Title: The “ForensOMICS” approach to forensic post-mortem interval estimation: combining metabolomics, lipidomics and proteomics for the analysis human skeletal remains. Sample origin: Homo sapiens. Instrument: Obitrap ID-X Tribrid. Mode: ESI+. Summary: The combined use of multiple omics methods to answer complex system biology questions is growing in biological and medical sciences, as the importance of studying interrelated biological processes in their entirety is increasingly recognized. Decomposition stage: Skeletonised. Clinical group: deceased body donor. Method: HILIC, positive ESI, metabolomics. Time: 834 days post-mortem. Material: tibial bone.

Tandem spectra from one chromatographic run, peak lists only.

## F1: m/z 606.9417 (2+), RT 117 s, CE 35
{"msms": {"111.1164": 4, "111.1538": 3, "115.2762": 3, "116.6485": 3, "117.0904": 13, "117.1814": 3, "121.1493": 4, "123.0734": 4, "124.0801": 5, "131.0699": 5, "133.0853": 100, "147.6538": 4, "173.4557": 27, "173.4654": 20, "175.0952": 5, "177.1114": 49, "184.9991": 4, "199.1245": 14, "221.1377": 31, "243.1505": 9, "265.1648": 8, "304.5945": 5, "309.1898": 9, "341.3412": 12, "353.2154": 5, "370.7410": 5, "385.3659": 6, "386.3753": 5, "441.3246": 5, "495.8231": 5, "723.4341": 7, "828.5100": 10, "1160.9508": 6, "1168.8429": 9}}

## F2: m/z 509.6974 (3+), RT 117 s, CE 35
{"msms": {"133.0853": 73, "143.5588": 12, "144.7952": 12, "145.3986": 13, "146.7095": 12, "163.0652": 11, "173.4559": 100, "173.4654": 72, "176.9903": 18, "177.1114": 36, "223.6196": 16, "230.8651": 13, "295.4534": 13, "312.5311": 15, "429.3191": 26, "492.8717": 18, "816.9823": 17}}

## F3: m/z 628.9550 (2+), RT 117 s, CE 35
{"msms": {"113.9008": 4, "117.0904": 20, "121.2417": 4, "133.0853": 100, "138.8864": 6, "153.4969": 5, "161.2187": 5, "172.5136": 5, "173.4587": 76, "177.1113": 51, "185.8094": 6, "199.1244": 15, "221.1380": 19, "243.1507": 12, "283.1749": 10, "309.1890": 9, "323.4521": 6, "324.3116": 6, "341.3404": 15, "353.2168": 8, "385.3669": 10, "415.2509": 8, "469.1032": 8, "645.5383": 7, "723.4319": 10, "1036.7659": 10, "1212.8696": 12}}

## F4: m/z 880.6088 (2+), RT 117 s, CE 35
{"msms": {"147.3333": 8, "147.3420": 8, "147.3510": 15, "147.3607": 11, "147.3693": 10, "147.3794": 10, "147.3873": 6, "161.1167": 7, "173.4584": 15, "177.1036": 7, "177.1114": 34, "186.7640": 7, "221.1376": 25, "222.5996": 7, "244.0776": 8, "263.6792": 7, "271.5513": 7, "283.1745": 8, "300.6916": 7, "309.1901": 10, "341.3403": 8, "487.0497": 8, "494.6161": 8, "638.8528": 8, "723.3537": 10, "745.4594": 9, "802.8325": 7, "871.5927": 11, "872.0977": 13, "880.6144": 100, "963.8449": 9, "1093.6820": 9, "1257.9067": 10, "1401.8416": 9, "1475.1818": 10, "1567.8408": 9}}

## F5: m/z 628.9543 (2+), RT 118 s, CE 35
{"msms": {"115.0638": 7, "117.0904": 18, "123.0658": 7, "131.7583": 7, "133.0852": 100, "140.3722": 7, "157.5635": 7, "161.9854": 8, "173.4598": 94, "173.8099": 9, "175.2746": 9, "177.1115": 53, "195.8059": 9, "195.8969": 9, "283.1754": 14, "283.2602": 11, "481.8413": 10, "741.4627": 14, "784.4907": 16, "808.6865": 13, "1197.2896": 10, "1212.8760": 40, "1213.8690": 26}}

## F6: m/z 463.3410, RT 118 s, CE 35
{"msms": {"74.9997": 31, "82.0251": 26, "85.1006": 38, "89.0593": 100, "93.9419": 29, "133.0854": 66, "450.0790": 28}}

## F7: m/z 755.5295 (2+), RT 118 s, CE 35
{"msms": {"131.0696": 7, "133.0853": 100, "134.0884": 5, "161.1164": 5, "173.4615": 12, "177.1113": 40, "199.1245": 11, "219.1224": 5, "221.1373": 24, "229.6507": 4, "243.1512": 7, "243.6515": 4, "265.1644": 5, "313.3092": 19, "327.2002": 6, "353.2160": 8, "357.3352": 17, "363.7900": 5, "635.3882": 5, "747.0153": 8, "747.5195": 11, "755.5277": 20, "943.5610": 5, "960.5906": 7, "961.5933": 7, "1004.6135": 11, "1092.6646": 7, "1097.7841": 6, "1184.8477": 6, "1185.8473": 6, "1228.8666": 9, "1229.8712": 5, "1272.8995": 8, "1273.8871": 10, "1317.9229": 9, "1361.9329": 6}}

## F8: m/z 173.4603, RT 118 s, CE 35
{"msms": {"56.8234": 8, "57.4205": 7, "58.7472": 9, "59.2529": 8, "63.3929": 8, "65.2223": 9, "85.9147": 9, "100.0740": 8, "100.5383": 7, "119.1368": 8, "124.7960": 8, "163.5322": 9, "171.7049": 8, "173.4605": 100}}

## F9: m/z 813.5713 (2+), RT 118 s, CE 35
{"msms": {"143.4259": 11, "150.6878": 11, "155.0986": 14, "173.4558": 83, "173.4654": 65, "175.0961": 21, "177.1113": 100, "188.9284": 15, "199.1243": 15, "199.6269": 15, "221.1371": 49, "221.6394": 24, "229.6503": 15, "255.0908": 18, "257.8449": 14, "283.1753": 14, "309.1903": 17, "341.3406": 39, "353.2166": 17, "356.2942": 16, "385.3672": 31, "391.4515": 16, "397.2440": 14, "461.5330": 16, "465.4641": 15, "679.4280": 22, "724.4489": 19, "806.0569": 43, "815.0762": 30, "1094.6819": 16, "1257.8912": 29, "1330.3097": 18, "1475.1437": 18}}

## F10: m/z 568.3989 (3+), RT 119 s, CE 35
{"msms": {"146.0931": 9, "147.3472": 10, "147.3553": 11, "147.3657": 11, "155.0983": 13, "173.4580": 21, "175.0960": 14, "177.1114": 100, "199.1243": 27, "207.6377": 12, "221.1375": 63, "229.6506": 16, "230.1525": 9, "243.1505": 23, "251.6641": 13, "265.1635": 21, "283.1741": 24, "309.1899": 15, "313.3092": 28, "333.2623": 11, "353.2160": 13, "357.3362": 16, "397.2416": 14, "482.6336": 12, "551.4513": 18, "563.0601": 9, "597.1793": 9, "635.3887": 10, "679.4140": 19, "740.0539": 10, "844.0847": 10, "876.6512": 11, "960.5856": 13, "964.7141": 13, "965.7274": 10, "1052.7614": 11}}

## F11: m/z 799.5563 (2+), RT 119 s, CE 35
{"msms": {"133.0853": 100, "134.0889": 6, "173.4543": 13, "173.4643": 25, "175.0959": 7, "177.1115": 53, "199.1246": 9, "221.1375": 21, "229.6513": 7, "243.1500": 6, "251.6644": 11, "265.1637": 7, "283.1739": 9, "309.1899": 6, "313.3089": 18, "327.2002": 6, "341.7761": 7, "357.3359": 11, "397.2417": 6, "767.4724": 5, "791.0396": 11, "791.5448": 16, "799.5537": 40, "1049.6482": 7, "1092.6780": 6, "1093.6718": 7, "1136.6926": 6, "1140.8167": 7, "1141.8207": 6, "1184.8383": 6, "1185.8506": 6, "1225.7535": 7, "1229.8698": 8, "1360.9309": 8, "1404.9673": 7, "1405.9747": 7}}

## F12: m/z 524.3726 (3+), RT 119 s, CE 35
{"msms": {"133.0853": 100, "146.0927": 11, "155.0981": 12, "173.4562": 34, "173.4657": 18, "175.0959": 6, "177.1113": 45, "182.2701": 4, "199.1244": 16, "221.1376": 28, "221.6382": 6, "229.6510": 5, "239.1486": 7, "239.8509": 5, "243.1503": 10, "265.1634": 8, "281.6165": 5, "283.1741": 6, "305.7622": 5, "309.1894": 8, "313.3083": 10, "320.4592": 4, "327.2001": 5, "353.2166": 9, "357.3354": 8, "464.5182": 5, "485.3025": 7, "507.4232": 7, "547.3402": 6, "603.6171": 5, "635.3840": 5, "679.4078": 5, "696.4319": 6, "838.7888": 5, "1196.0085": 6, "1201.0548": 5}}

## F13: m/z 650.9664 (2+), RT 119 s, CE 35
{"msms": {"117.0907": 12, "120.2649": 6, "120.9667": 6, "121.2533": 6, "133.0853": 100, "134.3134": 6, "138.7927": 6, "141.7619": 6, "152.5478": 6, "156.2896": 6, "168.3396": 6, "173.4568": 8, "173.4636": 11, "177.1112": 42, "197.8221": 7, "199.1249": 10, "221.1377": 14, "221.4547": 8, "592.8583": 9, "644.9163": 11, "998.5760": 11, "1256.8982": 11}}

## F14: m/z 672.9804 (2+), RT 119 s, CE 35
{"msms": {"119.4823": 4, "123.1229": 4, "130.3186": 5, "131.0694": 5, "133.0853": 100, "133.8289": 5, "134.0889": 7, "173.4610": 71, "175.8016": 6, "177.1114": 50, "199.1248": 12, "221.1377": 18, "239.1480": 8, "243.1506": 6, "283.1741": 7, "297.6555": 6, "307.5926": 7, "309.1891": 7, "310.6041": 7, "327.1989": 7, "341.3413": 15, "353.2171": 7, "385.3672": 10, "403.7689": 7, "559.4874": 7, "570.0407": 7, "574.3485": 7, "828.5164": 7, "888.0342": 7, "1300.9252": 35, "1301.9314": 9}}

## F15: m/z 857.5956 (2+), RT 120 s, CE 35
{"msms": {"141.0016": 7, "141.3378": 6, "152.5468": 7, "161.1166": 10, "173.4572": 100, "173.4667": 26, "175.0958": 12, "177.1113": 50, "182.7422": 9, "220.2204": 8, "221.1378": 20, "244.5982": 10, "272.6687": 8, "289.9086": 9, "341.3409": 15, "517.5784": 9, "574.9890": 9, "850.0875": 14, "859.0977": 17, "1181.7296": 10, "1390.9799": 15, "1434.0026": 11, "1489.7902": 9}}

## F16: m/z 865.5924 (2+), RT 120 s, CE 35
{"msms": {"142.4963": 18, "147.3422": 28, "147.3512": 38, "147.3610": 45, "147.3706": 32, "147.3782": 17, "155.6339": 18, "173.4573": 34, "173.4640": 24, "177.1115": 72, "185.1964": 20, "192.4764": 21, "199.1239": 30, "313.3089": 29, "357.3365": 31, "381.0814": 25, "828.5880": 26, "857.5809": 48, "865.5984": 100, "1334.4866": 23, "1475.1726": 24, "1539.8057": 28}}

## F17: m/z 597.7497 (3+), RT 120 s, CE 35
{"msms": {"144.5747": 8, "148.7484": 9, "157.9953": 8, "165.5745": 8, "173.4573": 100, "173.4663": 24, "177.1112": 61, "182.8380": 9, "199.1250": 33, "199.5708": 10, "214.0198": 9, "221.1377": 44, "229.6512": 10, "243.1652": 9, "265.1634": 13, "283.1740": 12, "301.2003": 15, "309.1893": 11, "353.2172": 15, "357.3357": 16, "515.4418": 11, "580.4797": 11, "726.5196": 12, "737.6351": 14, "1650.4901": 13}}

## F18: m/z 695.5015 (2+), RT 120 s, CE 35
{"msms": {"122.1997": 5, "124.0797": 7, "133.0853": 100, "134.4338": 5, "154.8793": 6, "155.7743": 8, "173.4576": 75, "177.1113": 50, "199.1249": 10, "221.1376": 23, "224.4511": 8, "337.9988": 8, "341.3414": 15, "353.2151": 11, "394.6052": 8, "526.5314": 9, "528.5059": 8, "639.4589": 9, "811.7849": 8, "820.0034": 9, "844.2882": 8, "916.5648": 10, "1174.6599": 10, "1344.9465": 29}}

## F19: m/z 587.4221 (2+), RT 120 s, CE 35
{"msms": {"118.4477": 10, "120.0031": 10, "121.2111": 12, "133.0853": 100, "147.3379": 14, "147.3482": 20, "147.3587": 19, "147.3700": 10, "147.3777": 11, "170.3196": 13, "173.4608": 33, "177.1115": 55, "221.1380": 28, "221.6393": 18, "229.1221": 13, "263.1672": 12, "283.1740": 23, "293.1296": 15, "412.7138": 14, "472.7889": 17, "582.2620": 13, "643.7964": 14, "1038.4584": 17, "1053.6315": 21, "1054.6376": 19, "1072.3984": 16}}

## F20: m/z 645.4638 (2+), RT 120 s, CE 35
{"msms": {"118.4003": 5, "122.5063": 5, "127.7349": 6, "129.0736": 5, "133.0853": 24, "151.4453": 7, "173.4597": 100, "177.1113": 12, "186.0112": 6, "221.1372": 8, "275.4434": 7, "289.3533": 7, "313.3068": 8, "357.6665": 8, "378.4446": 9, "430.3980": 8, "547.4169": 8, "564.7903": 9, "640.4088": 8, "906.1339": 9, "923.0942": 8, "1256.9083": 9}}

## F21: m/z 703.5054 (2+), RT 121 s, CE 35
{"msms": {"122.7644": 6, "128.7250": 5, "129.2789": 7, "133.0852": 42, "133.0900": 7, "134.0881": 9, "134.9813": 7, "136.7155": 6, "163.5055": 6, "173.4619": 100, "175.1031": 8, "177.1110": 20, "180.8664": 7, "193.8080": 7, "199.1251": 8, "227.6361": 7, "287.6346": 9}}

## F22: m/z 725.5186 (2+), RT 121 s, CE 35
{"msms": {"133.0853": 100, "134.0886": 22, "173.4545": 19, "173.4640": 46, "175.0957": 8, "177.1114": 53, "177.6130": 10, "178.1147": 20, "221.1378": 11, "243.1504": 10, "284.1777": 9, "333.1873": 9, "341.3413": 9, "342.3429": 11, "376.7722": 9, "397.2408": 8, "719.0099": 21, "727.5258": 37, "728.0075": 22, "728.2463": 9, "789.4444": 8, "833.4617": 8, "877.4867": 8, "921.5173": 16, "965.5454": 10, "1009.5704": 12, "1084.8075": 8, "1085.7396": 14, "1097.6232": 9, "1129.7866": 9, "1173.7970": 17, "1216.8763": 10, "1217.8264": 13, "1261.8544": 11, "1305.8749": 13, "1406.0590": 8}}

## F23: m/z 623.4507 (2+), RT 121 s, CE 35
{"msms": {"117.0904": 38, "133.0851": 100, "138.1319": 27, "143.5279": 23, "145.1485": 27, "147.3459": 46, "147.3561": 60, "147.3672": 49, "173.4587": 52, "177.1112": 78, "180.0061": 25, "272.9425": 29, "309.3591": 31, "392.9021": 26, "395.2030": 28, "447.8195": 45, "543.1064": 32}}

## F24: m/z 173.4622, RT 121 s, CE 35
{"msms": {"52.2526": 8, "52.9549": 9, "55.8698": 9, "57.4665": 7, "69.7719": 7, "70.2057": 7, "78.2364": 8, "84.5854": 8, "90.1685": 8, "132.5331": 8, "173.4585": 100}}

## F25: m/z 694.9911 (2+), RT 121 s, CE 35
{"msms": {"121.4552": 7, "133.0854": 41, "134.8942": 9, "137.8110": 9, "139.1630": 8, "144.0411": 10, "148.7113": 8, "173.4574": 100, "173.4669": 19, "176.6647": 11, "177.1116": 28, "177.6527": 9, "196.3996": 9, "210.8934": 11, "229.6494": 12, "242.9024": 12, "248.3540": 10, "293.5063": 10, "295.5793": 10, "321.7839": 11, "344.5583": 11, "347.9547": 11, "352.1807": 11, "360.9261": 12, "411.1530": 11, "428.1173": 13, "456.6319": 13, "734.7921": 13, "768.3966": 12}}

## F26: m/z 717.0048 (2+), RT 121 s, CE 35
{"msms": {"127.7473": 9, "131.0700": 13, "133.0853": 100, "137.6038": 9, "139.0000": 10, "156.0014": 10, "159.3044": 12, "173.4635": 34, "175.0958": 19, "177.1114": 78, "178.6194": 11, "199.1241": 18, "206.4030": 12, "221.1378": 34, "243.1500": 13, "273.3384": 11, "281.4441": 10, "298.6619": 13, "309.1887": 15, "341.3405": 22, "397.2433": 21, "445.7586": 13, "1196.0323": 15, "1303.0726": 15, "1388.9756": 24}}

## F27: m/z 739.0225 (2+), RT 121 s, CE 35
{"msms": {"128.8017": 11, "133.0853": 81, "137.4622": 13, "140.6231": 12, "142.7103": 12, "156.4357": 12, "173.4560": 100, "173.4657": 55, "177.1115": 60, "232.8563": 15, "253.9887": 13, "274.0865": 14, "275.4068": 16, "385.5286": 16, "524.0848": 15, "664.7651": 16, "1067.9054": 15, "1433.0059": 23}}

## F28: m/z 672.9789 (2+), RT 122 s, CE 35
{"msms": {"122.5196": 11, "131.0698": 13, "133.0853": 57, "151.4272": 11, "157.0351": 12, "158.7539": 12, "165.9732": 14, "173.4556": 100, "173.4653": 91, "177.1115": 47, "180.1818": 18, "182.4023": 14, "205.6807": 15, "221.1371": 23, "403.0197": 19, "438.3534": 19, "563.1069": 14, "573.2717": 16, "630.2498": 20, "763.7866": 18, "869.3726": 21, "1301.9310": 26}}

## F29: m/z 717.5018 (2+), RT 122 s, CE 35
{"msms": {"133.0853": 42, "135.0826": 9, "135.9655": 8, "139.6699": 10, "156.4273": 10, "173.4576": 100, "173.4668": 18, "177.1112": 28, "188.2663": 10, "201.6338": 11, "218.6747": 10, "247.8400": 10, "273.6130": 12, "290.8781": 10, "337.2022": 12, "411.3995": 11, "482.7738": 11, "1143.3810": 14, "1153.6250": 14, "1153.8126": 13, "1206.8403": 13}}

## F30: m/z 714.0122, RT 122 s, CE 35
{"msms": {"85.1013": 11, "86.1047": 5, "87.0443": 19, "89.0599": 100, "90.0634": 12, "97.1011": 6, "117.0912": 10, "125.9973": 3, "130.0865": 4, "131.0703": 4, "133.0863": 44, "134.0895": 10, "137.9153": 3, "151.1906": 3, "177.1128": 19, "178.1155": 7, "221.1394": 10, "283.1759": 3, "328.8176": 4, "333.1884": 4, "377.2178": 4, "393.2028": 3, "404.6696": 4, "410.2794": 4, "541.8587": 3}}

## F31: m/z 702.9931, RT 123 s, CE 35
{"msms": {"85.1013": 26, "87.0442": 29, "89.0598": 100, "106.0919": 8, "117.0916": 9, "133.0863": 76, "177.1124": 29, "199.1262": 10, "221.1396": 14, "278.7992": 10, "425.0602": 9, "672.1214": 10}}

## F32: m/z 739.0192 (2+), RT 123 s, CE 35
{"msms": {"133.0852": 100, "147.0949": 9, "151.2202": 9, "158.1778": 9, "168.4784": 11, "173.4545": 36, "173.4640": 73, "177.1113": 43, "188.5255": 11, "199.1243": 17, "206.2506": 10, "209.7304": 10, "210.6185": 11, "220.8094": 10, "221.1377": 19, "221.7547": 11, "283.1737": 12, "283.2625": 15, "371.4817": 11, "412.1675": 13, "444.8453": 13, "566.6307": 13, "672.4072": 13, "722.8857": 12, "723.4410": 22, "732.0054": 18, "740.5279": 25, "828.5132": 17, "977.6878": 14, "1434.0022": 39, "1434.9996": 18}}

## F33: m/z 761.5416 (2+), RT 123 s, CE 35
{"msms": {"131.0696": 12, "133.0853": 100, "135.2629": 7, "159.9452": 8, "161.1164": 11, "173.4616": 84, "177.1113": 42, "196.9694": 8, "199.1239": 17, "221.1380": 21, "222.1524": 8, "223.8791": 9, "265.6961": 10, "279.6381": 9, "341.3407": 16, "378.7662": 10, "385.3665": 16, "403.2753": 10, "761.5490": 37, "886.0095": 12, "1108.8129": 11, "1477.0239": 46, "1483.9803": 12}}

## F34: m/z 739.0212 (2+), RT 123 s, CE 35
{"msms": {"133.0852": 100, "134.0887": 13, "147.3433": 21, "147.3534": 26, "147.3619": 25, "147.3723": 22, "147.3823": 16, "147.9221": 12, "173.3624": 15, "173.4566": 22, "173.4642": 29, "177.1113": 58, "194.7292": 15, "225.0019": 15, "227.4301": 15, "245.6093": 16, "325.3241": 17, "334.4581": 16, "556.2636": 17, "724.4409": 18, "741.0355": 19, "765.9341": 21, "1023.5817": 22, "1364.9703": 20}}

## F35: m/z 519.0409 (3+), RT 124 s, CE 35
{"msms": {"133.0852": 100, "134.0886": 8, "136.1555": 4, "144.9722": 5, "170.0703": 5, "172.3221": 6, "173.4563": 10, "173.4650": 11, "175.0949": 6, "177.1113": 48, "182.0986": 5, "189.2393": 5, "199.1243": 9, "221.1377": 13, "236.4943": 5, "238.9377": 6, "283.1719": 8, "305.3933": 6, "321.9225": 7, "341.3406": 7, "385.3655": 6, "415.2459": 7, "420.0386": 6, "440.3258": 5, "713.2589": 6, "758.1757": 6, "821.1996": 6, "847.0452": 7, "997.1596": 6}}

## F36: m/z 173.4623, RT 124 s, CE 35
{"msms": {"50.9652": 10, "54.2065": 10, "59.0844": 10, "60.2064": 9, "68.8130": 9, "71.8567": 11, "83.8454": 12, "106.6392": 10, "116.8713": 10, "136.2487": 11, "173.4623": 100}}

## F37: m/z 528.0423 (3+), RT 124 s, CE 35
{"msms": {"133.0853": 100, "171.4430": 11, "173.4592": 53, "173.4733": 8, "177.1112": 48, "183.4319": 9, "199.1241": 29, "221.1375": 36, "230.1522": 11, "265.1629": 12, "271.4430": 10, "361.1159": 13, "385.3672": 14, "394.6855": 10, "408.0148": 12, "474.5839": 12, "518.8875": 12, "547.3314": 20, "876.9739": 13, "885.5669": 14, "1297.7733": 13, "1375.6321": 14}}

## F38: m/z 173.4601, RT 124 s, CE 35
{"msms": {"60.7477": 12, "68.7547": 12, "75.4873": 12, "85.5108": 12, "90.8653": 13, "97.0559": 13, "173.4570": 100}}

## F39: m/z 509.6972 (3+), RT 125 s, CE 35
{"msms": {"131.0695": 5, "133.0853": 100, "134.0886": 10, "153.5984": 5, "173.4604": 53, "175.0956": 5, "177.1114": 56, "178.1144": 4, "199.1245": 16, "199.6259": 7, "221.1375": 31, "221.6397": 7, "229.6515": 5, "239.1477": 7, "243.1508": 8, "251.6637": 5, "252.1656": 5, "256.6807": 4, "265.1639": 8, "283.1741": 13, "309.1899": 7, "313.3093": 10, "353.2164": 6, "357.3361": 9, "459.2775": 5, "503.3081": 8, "547.3300": 7, "558.9254": 4, "591.3595": 6, "636.3873": 6, "652.4087": 6, "756.0353": 8, "832.6276": 5, "872.5330": 5, "1005.6199": 4, "1053.7646": 4}}

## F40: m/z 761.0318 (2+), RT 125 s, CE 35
{"msms": {"129.2834": 18, "133.0853": 100, "147.3389": 21, "147.3498": 36, "147.3591": 42, "147.3685": 26, "147.3776": 18, "147.3878": 19, "155.4252": 18, "173.4626": 35, "177.1113": 60, "182.1591": 22, "221.1370": 36, "239.1491": 20, "240.4199": 25, "252.4417": 24, "275.2249": 24, "319.5913": 23, "385.3652": 23, "410.4781": 22, "534.0284": 26, "825.0542": 32, "1040.5376": 27, "1229.6367": 26}}
